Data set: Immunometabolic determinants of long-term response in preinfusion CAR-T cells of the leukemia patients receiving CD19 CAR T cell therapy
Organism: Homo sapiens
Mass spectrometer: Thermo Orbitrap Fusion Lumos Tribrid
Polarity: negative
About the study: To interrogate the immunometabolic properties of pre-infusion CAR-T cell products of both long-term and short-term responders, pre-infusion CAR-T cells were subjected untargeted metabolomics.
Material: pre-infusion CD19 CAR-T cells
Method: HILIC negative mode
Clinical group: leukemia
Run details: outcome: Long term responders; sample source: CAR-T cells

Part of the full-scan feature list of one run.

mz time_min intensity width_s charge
425.0811 9.62 2.9e4 5 -
232.9247 9.63 2.9e5 43 -
88.0041 9.63 2.3e5 31 -
202.0994 9.63 9.8e4 3 -
179.0382 9.63 8.1e4 6 -
334.8731 9.63 6.2e4 22 -
260.9756 9.63 5.9e4 38 -
390.8068 9.63 3.4e4 20 -
124.1220 9.65 2.0e5 5 -
201.6812 9.65 2.7e4 2 -
115.0401 9.66 1.7e5 9 -
191.0118 9.66 4.8e4 14 -
358.8695 9.66 3.2e4 20 -
78.9612 9.67 5.9e4 3 -
352.8510 9.67 3.3e4 16 -
98.9739 9.67 3.2e4 16 -
95.0251 9.68 1.4e5 53 -
254.9594 9.68 7.2e4 33 -
276.9407 9.68 3.3e4 18 -
91.0302 9.70 1.3e5 3 -
133.0143 9.71 2.1e5 8 -
101.0245 9.71 1.3e5 15 -
179.0381 9.71 8.0e4 5 -
157.0144 9.71 2.9e4 15 -
111.0201 9.73 3.0e5 39 -
85.0044 9.73 2.7e5 6 -
116.0255 9.73 1.8e5 22 -
121.0296 9.73 1.7e5 7 -
100.0041 9.73 1.2e5 24 -
178.2919 9.73 4.5e4 7 -
434.8519 9.73 2.9e4 27 -
88.0040 9.74 2.3e5 14 -
115.0401 9.74 1.8e5 20 -
336.8750 9.74 3.0e4 20 -
173.9576 9.75 4.9e4 55 -
85.0043 9.76 2.7e5 9 -
121.0295 9.76 1.9e5 13 -
336.9502 9.76 3.6e4 19 -
238.9812 9.76 2.8e5 20 1
276.9370 9.76 1.4e5 20 -
